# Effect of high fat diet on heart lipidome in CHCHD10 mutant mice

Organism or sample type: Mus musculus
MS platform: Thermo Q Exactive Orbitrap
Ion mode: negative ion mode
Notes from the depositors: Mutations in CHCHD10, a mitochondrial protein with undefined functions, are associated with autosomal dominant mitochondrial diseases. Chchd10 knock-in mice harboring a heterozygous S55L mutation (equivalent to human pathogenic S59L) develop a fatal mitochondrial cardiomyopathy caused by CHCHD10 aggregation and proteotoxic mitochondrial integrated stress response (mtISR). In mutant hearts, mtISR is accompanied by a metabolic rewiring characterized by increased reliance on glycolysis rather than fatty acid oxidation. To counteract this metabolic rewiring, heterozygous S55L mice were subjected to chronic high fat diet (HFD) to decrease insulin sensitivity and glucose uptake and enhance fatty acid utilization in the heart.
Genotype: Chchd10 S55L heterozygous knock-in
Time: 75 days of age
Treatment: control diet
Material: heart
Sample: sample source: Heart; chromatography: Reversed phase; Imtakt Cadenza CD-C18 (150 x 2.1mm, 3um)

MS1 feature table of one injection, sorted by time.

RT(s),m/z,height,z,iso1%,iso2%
1392,1436.0021,2.2e5,1,79,-
1392,1453.8180,7.7e4,-,-,-
1392,1486.0130,6.9e4,-,-,-
1393,299.2593,4.8e4,-,-,-
1394,1462.0153,8.8e4,1,90,-
1394,768.7096,7.9e4,1,56,-
1394,1538.9851,7.5e4,1,76,36
1394,1076.8277,5.3e4,1,58,-
1394,298.1568,4.9e4,-,-,-
1396,696.9921,8.2e4,1,25,-
1396,1226.9104,6.6e4,1,64,26
1396,1487.0217,4.9e4,1,80,58
1396,915.9126,4.8e4,1,74,-
1397,1506.0368,2.2e5,1,63,-
1397,1415.9975,1.0e5,1,70,-
1397,724.6824,7.0e4,1,51,-
1397,1389.9802,4.4e4,1,69,-
1398,1442.0091,1.8e5,1,83,40
1399,1469.0318,1.2e5,1,42,-
1399,1052.8279,1.1e5,1,57,-
1399,1413.0062,9.5e4,-,-,-
1399,1464.0235,4.5e4,-,-,-
1400,881.4784,6.5e4,1,51,-
1401,1438.0173,1.2e5,1,75,63
1401,1466.9741,1.2e5,-,-,-
1401,635.8827,9.3e4,-,-,-
1403,602.8922,1.1e5,-,-,-
1403,1169.9688,5.5e4,1,70,-
1404,297.1533,2.6e5,-,-,-
1404,885.9020,9.7e4,1,67,32
1404,1378.9842,6.7e4,1,49,-
1404,327.1807,5.5e4,-,-,-
1404,601.8962,5.3e4,-,-,-
1404,600.8971,4.8e4,-,-,-
1405,766.5405,1.0e5,-,-,-
1405,831.5967,8.4e4,-,-,-
1405,790.5407,8.0e4,1,52,-
1405,636.8796,6.2e4,1,37,-
1405,854.5929,4.7e4,-,-,-
1405,802.5615,4.6e4,-,-,-
1405,792.5558,4.2e4,-,-,-
1407,1483.0449,4.5e5,1,40,-
1407,1508.0539,1.1e5,1,75,-
1407,1418.0126,9.0e4,1,77,48
1410,1445.0305,5.5e4,1,42,-
1411,1054.8433,4.9e4,1,68,25
1412,796.7414,6.4e4,1,46,-
1414,752.7147,5.7e4,1,52,-
1415,1433.0280,3.1e5,1,40,14
1415,313.1652,4.6e4,-,-,-
1416,340.2036,1.3e5,-,-,-
1416,862.6861,1.1e5,1,63,28
1416,1510.0696,5.4e4,1,62,-
1417,1459.0470,5.3e5,1,45,-
1417,1485.0616,1.2e5,1,46,-
1417,927.9498,6.7e4,1,73,26
1417,909.5102,5.4e4,1,46,-
1417,874.7888,4.6e4,1,58,-
1417,248.9221,4.5e4,-,-,-
1418,603.8929,5.0e4,-,-,-
1428,1461.0637,1.5e5,1,56,18
1430,780.7465,4.3e4,1,51,-
1432,969.9963,4.8e4,1,69,-
1433,902.8203,6.7e4,1,58,-
1433,876.8047,4.7e4,1,72,29
1433,1418.1067,4.5e4,1,104,57
1434,928.8367,4.9e4,1,85,27
1447,956.8674,5.0e4,1,60,-
1449,930.8520,7.6e4,1,61,-
1450,1486.1667,1.2e5,1,106,58
1450,904.8361,6.2e4,1,63,-
1451,733.0507,4.5e4,-,-,-
1465,958.8830,5.0e4,1,74,-
1467,742.5407,7.8e4,-,-,-
1467,932.8677,5.6e4,1,55,24
1468,885.5522,6.1e4,1,49,-
1468,746.5149,5.7e4,-,-,-
1497,1324.1142,4.6e4,1,102,52
1504,299.8667,4.2e4,-,-,-
1519,410.1626,1.3e5,-,-,-
1521,424.1785,9.4e4,-,-,-
1523,255.8227,6.2e4,-,-,-
1524,271.0553,1.1e5,-,-,-
1524,736.0461,5.3e4,-,-,-
1524,734.0492,4.6e4,-,-,-
1525,396.1468,1.3e5,-,-,-
1526,492.1101,2.0e5,1,26,-
1526,257.8197,6.8e4,-,-,-
1526,495.1096,6.0e4,-,-,-
1526,297.8696,4.2e4,-,-,-
1529,496.1032,1.1e5,-,-,-
1530,494.1067,2.3e5,-,-,-
1532,1190.0648,9.0e4,1,89,42
1552,1258.1274,2.6e5,1,100,48
1555,382.1313,4.7e4,-,-,-
1570,407.1881,6.4e4,-,-,-
1575,1326.1896,1.1e5,1,87,47
1580,296.0628,4.5e4,-,-,-
1589,379.1569,8.7e4,-,-,-
1603,393.1727,8.6e4,-,-,-
1610,269.0440,4.9e4,-,-,-
1619,361.1640,4.7e4,1,24,-
1638,231.9321,2.0e5,-,-,-
1638,316.9099,4.6e4,-,-,-
1639,384.8978,4.9e4,-,-,-
1641,299.9197,6.3e4,-,-,-
1642,254.0651,1.0e5,-,-,-
1642,735.0453,9.5e4,-,-,-
1642,390.0404,5.7e4,-,-,-
1642,387.1154,5.5e4,-,-,-
1642,486.9045,4.8e4,-,-,-
1642,341.1095,4.5e4,-,-,-
1643,594.0030,8.0e4,-,-,-
1643,458.0280,7.5e4,1,14,-
1643,526.0156,7.2e4,-,-,-
1643,706.9409,7.1e4,1,46,29
1643,661.9910,7.1e4,-,-,-
1643,729.9785,7.0e4,-,-,-
1643,306.9197,6.9e4,-,-,-
1643,622.8801,6.5e4,-,-,-
1643,595.8609,6.4e4,-,-,-
1643,663.8488,5.6e4,-,-,-
1643,554.8917,5.5e4,-,-,-
1643,527.8727,5.5e4,-,-,-
1643,731.8364,5.5e4,-,-,-
1643,799.8230,4.9e4,-,-,-
1643,690.8670,4.7e4,-,-,-
1643,797.9660,4.6e4,-,-,-
1643,648.8560,4.2e4,-,-,-
1644,537.9021,2.7e5,1,10,-
1644,605.8905,2.6e5,1,11,-
1644,673.8778,2.2e5,-,-,-
1644,249.9786,2.0e5,-,-,-
1644,469.9139,2.0e5,1,7,-
1644,928.8377,1.9e5,1,12,-
1644,741.8651,1.8e5,-,-,-
1644,809.8518,1.6e5,-,-,-
1644,401.9261,1.5e5,-,-,-
1644,578.8702,1.5e5,-,-,-
1644,333.9388,1.5e5,-,-,-
1644,646.8582,1.5e5,-,-,-
1644,510.8824,1.3e5,-,-,-
1644,439.8892,1.2e5,-,-,-
1644,714.8450,1.2e5,-,-,-
1644,877.8395,1.2e5,-,-,-
1644,782.8335,1.1e5,-,-,-
1644,503.8826,9.3e4,1,22,-
1644,367.9072,8.6e4,-,-,-
1644,945.8267,8.5e4,-,-,-
1644,435.8948,8.3e4,1,20,-
1644,442.8949,8.3e4,-,-,-
1644,265.9511,7.8e4,-,-,-
1644,850.8224,7.2e4,-,-,-
1644,571.8695,6.6e4,-,-,-
1644,707.8453,5.7e4,-,-,-
1644,639.8576,5.4e4,-,-,-
1644,374.9072,5.3e4,-,-,-
1644,1132.7995,5.3e4,-,-,-
1644,753.8268,4.7e4,-,-,-
1644,238.9323,4.6e4,-,-,-
1644,580.8671,4.5e4,-,-,-
1646,792.8620,4.4e5,1,11,4
1646,860.8500,3.0e5,1,15,-
1646,876.8240,2.1e5,-,-,-
1646,235.9264,2.1e5,1,27,-
1646,944.8114,1.2e5,-,-,-
1646,996.8255,1.2e5,-,-,-
1646,643.8517,1.0e5,-,-,-
1646,507.8765,1.0e5,-,-,-
1646,371.9016,9.1e4,-,-,-
1646,575.8643,9.0e4,-,-,-
1646,514.8942,8.9e4,-,-,-
1646,757.8385,8.5e4,-,-,-
1646,1012.7990,8.1e4,1,86,-
1646,689.8513,8.1e4,-,-,-
1646,711.8397,7.5e4,-,-,-
1646,1064.8131,7.3e4,-,-,-
1646,825.8265,6.7e4,-,-,-
1646,730.8207,6.6e4,-,-,-
1646,650.8685,6.6e4,-,-,-
1646,893.8135,6.5e4,-,-,-
1646,918.8107,5.8e4,1,32,-
1646,779.8271,5.7e4,-,-,-
1646,1080.7878,5.4e4,1,53,-
1646,594.8423,5.4e4,-,-,-
1646,718.8562,5.4e4,-,-,-
1646,685.8403,4.7e4,-,-,-
1646,1029.7889,4.6e4,-,-,-
1646,786.8439,4.3e4,-,-,-
1647,604.8730,4.8e5,-,-,-
1647,672.8608,4.1e5,-,-,-
1647,536.8852,3.8e5,-,-,-
1647,740.8483,3.7e5,-,-,-
1647,468.8975,2.6e5,-,-,-
1647,808.8363,2.5e5,-,-,-
1647,400.9100,1.5e5,-,-,-
1647,756.8215,1.1e5,-,-,-
1647,620.8467,1.1e5,-,-,-
1647,688.8346,1.0e5,-,-,-
1647,621.8636,9.9e4,-,-,-
1647,332.9226,9.3e4,-,-,-
1647,582.8817,9.3e4,-,-,-
1647,824.8093,8.9e4,-,-,-
1647,553.8759,8.3e4,-,-,-
1647,892.8005,6.7e4,-,-,-
1647,446.9071,5.7e4,-,-,-
1647,960.7865,5.5e4,1,92,-
1647,662.8319,5.5e4,-,-,-
1647,617.8528,5.3e4,-,-,-
1647,934.7897,5.0e4,-,-,-
1647,600.8551,4.9e4,-,-,-
1647,606.8722,4.7e4,-,-,-
1647,902.8372,4.4e4,-,-,-
1648,552.8594,7.7e4,-,-,-
1648,766.8606,6.7e4,-,-,-
1648,396.8916,6.6e4,-,-,-
1648,378.9192,6.5e4,-,-,-
1648,692.8574,6.3e4,-,-,-
1648,866.8020,6.2e4,-,-,-
1648,798.8117,5.9e4,-,-,-
1648,698.8743,5.8e4,-,-,-
1648,630.8877,5.7e4,-,-,-
1648,834.8496,5.4e4,-,-,-
1648,485.8882,5.3e4,-,-,-
1648,549.8654,4.6e4,-,-,-
1649,624.8698,6.4e4,-,-,-
1649,556.8818,5.4e4,-,-,-
1649,746.8045,4.3e4,-,-,-
1649,882.7782,4.2e4,1,53,-
1651,830.5946,5.4e5,1,50,-
1651,832.6089,2.6e5,1,45,-
1651,742.5421,2.0e5,1,45,28
1651,804.5781,1.9e5,1,46,-
1651,766.5416,1.9e5,1,49,17
1651,790.5416,1.2e5,1,57,-
1651,854.5942,1.2e5,1,59,-
1651,692.6223,7.4e4,1,45,-
1651,898.5822,6.9e4,-,-,-
1651,856.6076,6.9e4,-,-,-
1651,792.5566,6.1e4,-,-,-
1651,526.8699,6.0e4,-,-,-
1651,678.8174,4.5e4,-,-,-
1651,594.8580,4.3e4,-,-,-
1651,778.5639,4.2e4,-,-,-
1652,802.5632,4.2e5,1,43,-
1652,885.5530,3.2e5,1,49,-
1652,828.5788,2.3e5,1,50,-
1652,887.5660,1.5e5,1,51,-
1652,747.5205,1.4e5,1,47,-
1652,746.5161,1.3e5,-,-,-
1652,714.5105,1.1e5,-,-,-
1652,861.5519,1.1e5,1,42,-
1652,738.5105,1.0e5,-,-,-
1652,764.5260,9.5e4,-,-,-
1652,709.6127,9.0e4,1,36,-
1652,592.5308,8.8e4,-,-,-
1652,740.5252,7.9e4,-,-,-
1652,609.5595,7.7e4,-,-,-
1652,581.5280,7.5e4,-,-,-
1652,626.5500,6.7e4,-,-,-
1652,762.5103,6.1e4,-,-,-
1652,683.5967,6.0e4,-,-,-
1652,598.5184,5.8e4,-,-,-
1652,458.8806,5.1e4,-,-,-
1652,322.9051,5.0e4,-,-,-
1652,390.8923,4.9e4,-,-,-
1652,254.9175,4.6e4,-,-,-
1652,772.5301,4.6e4,1,76,-
1652,666.6062,4.4e4,-,-,-
1652,681.5812,4.3e4,-,-,-
1652,810.5305,4.2e4,1,55,-
1653,826.5633,7.0e4,-,-,-
1659,336.9425,4.3e4,-,-,-
1663,354.0623,7.4e4,1,14,-
1669,611.1467,4.2e4,-,-,-
1727,476.8613,5.6e4,-,-,-
1731,321.9049,5.0e4,-,-,-
1732,304.9148,2.5e5,-,-,-
1734,242.9440,6.4e4,-,-,-
1734,372.9023,5.9e4,1,10,-
1736,414.8908,6.1e4,-,-,-
1737,434.8729,5.7e4,-,-,-
